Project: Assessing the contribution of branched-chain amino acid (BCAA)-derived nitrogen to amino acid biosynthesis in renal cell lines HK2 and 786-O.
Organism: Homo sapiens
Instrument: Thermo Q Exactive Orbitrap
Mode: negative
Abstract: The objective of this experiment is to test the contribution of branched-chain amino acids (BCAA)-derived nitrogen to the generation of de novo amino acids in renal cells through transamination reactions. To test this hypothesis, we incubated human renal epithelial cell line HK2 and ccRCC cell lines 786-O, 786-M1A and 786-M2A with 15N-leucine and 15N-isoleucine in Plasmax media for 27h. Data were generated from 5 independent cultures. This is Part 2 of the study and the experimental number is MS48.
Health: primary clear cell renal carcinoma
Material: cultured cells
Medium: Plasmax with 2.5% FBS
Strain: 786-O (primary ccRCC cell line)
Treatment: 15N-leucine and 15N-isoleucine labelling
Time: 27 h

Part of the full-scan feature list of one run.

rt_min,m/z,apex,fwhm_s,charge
6.14,125.900,1.5e5,7,-
6.14,341.998,1.5e5,24,-
6.14,189.076,1.5e5,35,-
6.14,168.027,1.2e5,35,-
6.14,215.092,1.2e5,31,-
6.14,250.093,9.6e4,25,-
6.14,93.019,8.7e4,7,-
6.16,135.894,4.9e5,46,-
6.16,236.077,3.2e5,29,-
6.16,256.093,3.1e5,34,1
6.16,165.019,2.4e5,158,-
6.16,135.971,1.6e5,121,-
6.16,187.061,1.3e5,34,-
6.16,215.056,9.4e4,24,-
6.16,174.839,9.4e4,28,-
6.16,210.939,8.9e4,16,-
6.18,256.059,5.0e5,39,1
6.18,337.074,2.0e5,24,-
6.18,169.033,1.6e5,36,-
6.20,257.091,1.3e5,26,-
6.20,285.947,1.1e5,29,-
6.22,111.020,5.9e5,11,-
6.22,162.040,2.7e5,25,-
6.22,212.023,2.6e5,30,-
6.22,202.083,1.7e5,21,-
6.22,118.951,1.2e5,42,-
6.22,244.118,1.2e5,34,-
6.22,140.071,8.9e4,38,-
6.22,316.080,8.7e4,37,-
6.24,115.053,7.4e5,20,1
6.24,138.860,4.2e5,85,-
6.24,265.147,1.1e5,28,-
6.24,201.076,1.1e5,31,-
6.24,79.956,1.0e5,24,-
6.24,214.066,1.0e5,29,-
6.26,160.061,1.5e5,36,-
6.26,401.865,1.3e5,25,-
6.26,349.984,8.8e4,32,-
6.29,189.051,1.5e5,27,-
6.31,134.896,1.4e5,50,-
6.31,174.828,1.2e5,33,-
6.33,329.152,4.0e5,29,-
6.33,190.072,1.8e5,30,-
6.33,144.030,1.6e5,29,-
6.33,93.019,8.7e4,12,-
6.33,125.900,8.6e4,22,-
6.35,327.132,6.5e5,19,1
6.35,293.175,6.0e5,36,1
6.35,112.017,2.7e5,10,-
6.35,223.074,1.6e5,30,-
6.35,244.095,1.5e5,29,-
6.35,258.074,1.3e5,22,-
6.35,217.071,9.0e4,33,-
6.37,242.043,3.5e5,31,-
6.37,154.869,2.2e5,27,-
6.37,331.149,1.5e5,27,-
6.37,417.179,1.3e5,31,-
6.37,203.092,1.3e5,38,-
6.39,152.872,3.0e5,30,-
6.39,212.069,2.0e5,36,-
6.39,125.097,1.2e5,145,-
6.39,226.108,8.9e4,21,-
6.39,131.046,8.8e4,30,-
6.41,273.101,9.3e5,27,1
6.41,230.025,2.7e5,24,-
6.41,328.168,1.7e5,25,-
6.41,185.022,1.2e5,30,-
6.43,120.066,6.5e5,29,-
6.43,148.061,3.1e5,29,-
6.43,173.081,2.7e5,33,-
6.43,132.954,2.5e5,31,-
6.43,207.070,1.6e5,30,-
6.43,208.923,1.3e5,19,-
6.43,228.064,1.2e5,27,-
6.43,160.842,1.2e5,27,-
6.43,162.839,1.1e5,17,-
6.43,286.060,1.1e5,27,-
6.43,204.087,1.1e5,27,-
6.43,96.966,1.0e5,24,-
6.43,156.066,9.9e4,16,-
6.43,153.007,9.5e4,12,-
6.45,129.092,4.5e5,9,-
6.45,146.045,1.0e5,35,-
6.45,174.077,9.8e4,6,-
6.45,170.082,9.7e4,30,-
6.47,228.028,7.3e5,26,-
6.47,130.957,5.6e5,34,-
6.47,208.942,1.4e5,19,-
6.47,269.900,8.9e4,32,-
6.49,212.928,6.4e5,17,-
6.49,268.901,5.6e5,41,-
6.49,173.957,2.0e5,26,-
6.49,242.103,1.5e5,29,-
6.49,324.762,1.1e5,29,-
6.49,208.082,1.1e5,16,-
6.51,170.029,1.0e6,48,-
6.51,197.033,6.5e5,14,-
6.51,199.030,2.1e5,14,-
6.51,316.980,1.3e5,14,-
6.51,384.718,1.2e5,22,-
6.51,244.040,1.2e5,27,-
6.51,119.947,1.1e5,37,-
6.51,560.590,1.1e5,17,-
6.51,310.040,9.9e4,12,-
6.53,287.911,9.1e5,21,1
6.53,188.092,6.1e5,30,1
6.53,364.889,5.8e5,20,1
6.53,129.092,4.0e5,19,-
6.53,233.924,3.4e5,22,-
6.53,296.024,3.2e5,14,-
6.53,251.945,2.3e5,19,-
6.53,270.898,2.3e5,42,-
6.53,239.003,2.1e5,20,-
6.53,346.878,1.6e5,22,-
6.53,272.795,1.6e5,22,-
6.53,140.010,1.4e5,10,-
6.53,386.715,1.3e5,20,-
6.53,282.084,1.3e5,15,-
6.53,502.632,1.2e5,17,-
6.53,295.028,1.2e5,9,-
6.53,150.032,1.1e5,12,-
6.53,442.676,1.1e5,16,-
6.53,379.908,1.1e5,12,-
6.53,504.629,1.1e5,11,-
6.53,204.010,1.0e5,31,-
6.53,562.587,1.0e5,12,-
6.55,270.798,4.1e5,32,-
6.55,335.902,3.0e5,15,-
6.55,215.042,2.7e5,12,-
6.55,234.921,2.4e5,22,-
6.55,414.875,2.3e5,14,-
6.55,326.759,2.2e5,27,-
6.55,440.872,2.2e5,11,-
6.55,210.842,2.2e5,42,-
6.55,183.015,1.7e5,12,-
6.55,174.954,1.3e5,25,-
6.55,469.002,1.2e5,12,-
6.55,434.892,1.1e5,15,-
6.55,96.973,1.1e5,10,-
6.55,208.965,1.0e5,17,-
6.55,316.901,9.9e4,15,-
6.55,334.912,9.2e4,19,-
6.55,374.038,8.9e4,11,-
6.55,168.055,8.8e4,9,-
6.55,78.959,8.7e4,19,-
6.58,336.898,9.7e5,16,1
6.58,246.057,8.8e5,49,-
6.58,268.800,6.2e5,22,-
6.58,311.912,5.8e5,19,-
6.58,174.946,3.9e5,16,-
6.58,390.885,3.2e5,15,1
6.58,310.902,2.3e5,20,-
6.58,380.905,2.2e5,11,1
6.58,391.025,2.1e5,10,-
6.58,290.905,2.1e5,21,-
6.58,318.061,2.0e5,14,-
6.58,132.886,2.0e5,7,-
6.58,315.904,1.7e5,19,-
6.58,306.076,1.5e5,14,-
6.58,356.915,1.2e5,12,-
6.58,296.061,9.9e4,14,-
6.58,439.875,9.7e4,12,-
6.58,500.635,8.9e4,17,-
6.58,205.075,8.8e4,14,-
6.58,330.753,8.8e4,20,-
6.58,442.866,8.7e4,17,-
6.60,252.941,8.3e5,20,-
6.60,169.098,4.8e5,17,-
6.60,234.930,3.7e5,19,-
6.60,150.886,3.5e5,30,-
6.60,132.946,3.4e5,20,-
6.60,396.865,2.0e5,12,1
6.60,328.756,2.0e5,31,-
6.60,333.915,1.5e5,19,-
6.60,154.880,1.4e5,31,-
6.60,134.943,1.4e5,17,-
6.60,444.674,1.3e5,15,-
6.60,389.889,1.0e5,9,-
6.60,136.877,9.0e4,15,-
6.60,360.010,8.9e4,15,-
6.60,362.152,8.6e4,17,-
6.62,128.892,4.9e5,15,1
6.62,266.803,3.9e5,31,-
6.62,361.007,3.1e5,15,-
6.62,212.839,1.4e5,19,-
6.62,208.845,1.3e5,35,-
6.62,259.920,1.2e5,17,-
6.62,108.902,1.2e5,36,-
6.62,233.934,9.0e4,22,-
6.64,154.947,4.3e5,24,-
6.64,406.902,1.5e5,19,-
6.64,236.928,1.4e5,20,-
6.64,196.065,1.3e5,46,-
6.64,292.891,1.2e5,20,-
6.64,200.951,9.2e4,21,-
6.64,99.970,8.8e4,56,-
6.66,276.931,4.8e5,19,-
6.66,152.883,3.8e5,40,-
6.66,254.938,3.2e5,21,-
6.66,248.054,3.0e5,56,-
6.66,146.866,2.9e5,17,-
6.66,144.869,2.7e5,20,-
6.66,327.086,1.7e5,37,-
6.66,199.953,1.4e5,24,-
6.66,148.863,1.0e5,24,-
6.68,158.040,6.7e5,5,-
6.68,258.920,6.4e5,19,-
6.68,329.922,5.6e5,20,-
6.68,197.957,2.8e5,21,-
6.68,257.924,1.8e5,20,-
6.68,253.941,1.5e5,21,-
6.68,275.935,1.2e5,20,-
6.68,304.015,9.0e4,16,-
6.70,283.029,7.1e5,17,-
6.70,89.024,4.6e5,44,-
6.70,302.017,3.2e5,9,-
6.70,282.033,1.7e5,17,-
6.70,318.010,9.4e4,16,-
6.70,301.021,8.8e4,12,-
6.72,346.890,1.4e5,24,-
6.72,321.003,1.4e5,17,-
6.72,126.903,9.1e4,31,-
6.74,224.040,9.9e5,10,-
6.74,319.006,3.5e5,17,-
6.74,223.043,2.3e5,9,-
6.74,260.016,1.7e5,11,-
6.74,247.060,9.1e4,21,-
6.78,156.036,9.7e4,7,-
6.78,178.054,9.3e4,50,-
6.83,89.024,5.0e5,12,-
6.87,96.960,1.1e5,21,-
6.89,96.966,1.2e5,6,-
6.89,96.973,1.1e5,19,-
6.89,150.889,1.0e5,41,-
6.89,96.979,9.1e4,15,-
6.89,128.900,9.0e4,24,-
6.91,136.891,7.8e5,6,-
6.91,183.082,2.7e5,31,1
6.91,99.926,2.3e5,59,-
6.91,112.985,2.0e5,37,-
6.91,88.004,1.7e5,24,-
6.91,170.004,9.2e4,14,-
6.93,146.082,8.9e5,10,-
6.93,142.051,1.2e5,59,-
6.93,110.976,1.1e5,14,-
6.95,117.019,2.9e5,30,-
6.95,87.009,2.5e5,46,-
6.95,112.023,2.4e5,5,-
6.95,163.986,1.7e5,11,-
6.95,116.035,1.4e5,37,-
6.95,238.093,8.8e4,25,-
6.97,417.064,1.0e6,11,1
6.97,248.129,4.7e5,15,1
6.97,192.020,4.0e5,15,-
6.97,194.016,3.0e5,14,-
6.97,156.036,2.7e5,15,-
6.97,222.061,2.0e5,20,-
6.97,209.026,1.6e5,12,-
6.97,156.048,1.5e5,15,-
6.97,250.093,1.2e5,16,-
6.97,378.186,1.1e5,11,-
6.97,231.017,1.1e5,10,-
6.97,188.997,1.1e5,11,-
6.97,178.072,9.9e4,32,-
6.97,236.077,9.8e4,10,-
6.97,158.033,9.6e4,11,-
6.99,89.024,5.8e5,9,-
6.99,356.092,2.5e5,10,-
6.99,156.050,2.1e5,16,-
6.99,214.002,1.6e5,14,-
6.99,429.905,1.6e5,14,-
6.99,313.093,1.5e5,10,-
6.99,156.062,1.4e5,12,-
6.99,131.035,1.3e5,47,-
6.99,351.067,1.2e5,10,-
6.99,200.033,1.2e5,11,-
6.99,349.070,1.2e5,11,-
6.99,284.106,1.2e5,12,-
6.99,215.998,1.1e5,12,-
6.99,274.129,1.1e5,10,-
6.99,119.035,9.4e4,20,-
6.99,258.056,9.2e4,11,-
6.99,234.061,9.1e4,10,-
6.99,254.043,8.7e4,10,-
6.99,315.091,8.7e4,11,-
7.01,254.033,5.2e5,16,-
7.01,244.059,4.6e5,12,-
7.01,285.103,3.8e5,14,-
7.01,144.030,3.4e5,11,-
7.01,122.976,3.1e5,24,-
7.01,416.111,2.7e5,10,-
7.01,245.043,2.5e5,29,-
7.01,141.030,2.0e5,12,-
7.01,312.102,1.8e5,10,-
7.01,156.038,1.7e5,16,-
7.01,439.046,1.6e5,10,-
7.01,157.040,1.5e5,12,-
7.01,369.950,1.3e5,17,-
7.01,156.022,1.3e5,6,-
7.01,244.118,1.1e5,14,-
7.01,204.051,9.7e4,10,-
7.01,506.120,9.2e4,9,-
7.01,202.072,9.0e4,11,-
7.03,242.103,1.9e5,11,-
7.03,213.078,1.6e5,83,-
7.03,217.108,1.4e5,10,-
7.03,316.139,1.1e5,14,-
7.03,346.157,1.1e5,17,-
7.03,190.072,1.1e5,14,-
7.03,256.022,1.1e5,17,-
7.03,163.024,1.1e5,7,-
7.03,575.110,1.0e5,5,-
7.03,216.087,1.0e5,15,-
7.03,229.071,1.0e5,11,-
7.03,233.103,1.0e5,20,-
7.03,256.236,9.6e4,168,-
7.03,191.019,8.7e4,12,-
7.05,308.115,7.6e5,12,1
7.05,179.056,7.1e5,12,-
7.05,273.101,4.1e5,14,1
7.05,162.040,3.3e5,11,-
7.05,189.076,2.8e5,10,-
7.05,217.071,2.0e5,17,-
7.05,154.037,2.0e5,123,-
7.05,329.152,1.9e5,12,-
7.05,345.010,1.8e5,12,-
7.05,137.891,1.8e5,20,-
7.05,201.076,1.5e5,20,-
7.05,371.112,1.4e5,10,-
7.05,347.007,1.2e5,7,-
7.05,320.171,1.0e5,9,-
7.05,177.040,9.8e4,10,-
7.05,175.061,9.1e4,22,-
7.07,100.985,5.8e5,7,-
7.07,302.017,3.2e5,14,-
7.07,141.923,2.6e5,86,-
7.07,307.119,2.2e5,10,-
7.07,371.947,2.1e5,15,-
7.07,249.076,2.0e5,11,-
7.07,219.062,1.5e5,11,-
7.07,215.056,1.3e5,24,-
7.07,231.087,1.3e5,17,-
7.07,316.080,1.1e5,27,-
7.07,234.098,9.5e4,14,-
7.07,146.045,9.3e4,17,-
7.07,245.102,9.0e4,10,-
7.07,301.021,8.6e4,15,-
7.09,290.088,3.1e5,15,1
7.09,138.982,2.7e5,11,-
7.09,132.900,2.5e5,17,-
7.09,146.063,1.7e5,32,-
7.09,256.030,1.2e5,14,-
7.09,100.040,1.1e5,17,-
7.12,170.833,5.6e5,48,-
7.12,173.828,4.6e5,36,-
7.12,86.025,1.8e5,26,-
7.12,264.089,1.8e5,15,-
7.12,174.828,1.4e5,15,-
7.12,162.839,1.2e5,7,-
7.12,337.994,1.1e5,9,-
7.12,93.019,1.0e5,12,-
7.14,123.902,7.6e5,9,-
7.14,121.029,6.8e5,77,-
7.14,138.019,5.2e5,51,-
7.14,211.931,2.0e5,30,-
7.14,329.102,1.1e5,15,-
7.14,162.022,1.1e5,25,-
7.14,255.051,9.8e4,15,-
7.14,134.975,8.7e4,20,-
7.16,125.900,2.8e5,6,-
7.16,160.061,1.6e5,21,-
7.16,223.101,1.2e5,20,-
7.16,88.040,9.9e4,17,-
7.16,192.059,9.6e4,20,-
7.18,101.024,9.2e5,12,1
7.18,157.036,3.2e5,19,-
7.18,219.991,1.8e5,19,-
7.18,238.025,1.2e5,17,-
7.18,202.048,1.2e5,16,-
7.18,169.065,1.0e5,210,-
7.20,157.123,1.0e6,198,-
7.20,172.829,3.5e5,46,-
7.20,292.070,1.3e5,15,-
7.20,252.108,1.3e5,21,-
7.20,160.097,1.2e5,21,-
7.22,129.092,6.6e5,213,-
7.22,168.836,3.7e5,49,-
7.22,304.080,2.4e5,24,-
7.22,206.103,8.9e4,24,-
7.24,121.029,6.7e5,35,-
7.24,174.828,1.2e5,33,-
7.24,311.998,1.1e5,15,-
7.24,119.947,9.4e4,36,-
7.24,251.027,8.8e4,25,-
7.28,167.014,1.2e5,23,-
7.28,127.026,9.2e4,21,-
7.30,371.058,1.5e5,17,-
7.30,270.898,9.2e4,33,-
7.34,243.029,2.2e5,16,-
7.37,185.154,1.1e5,207,-
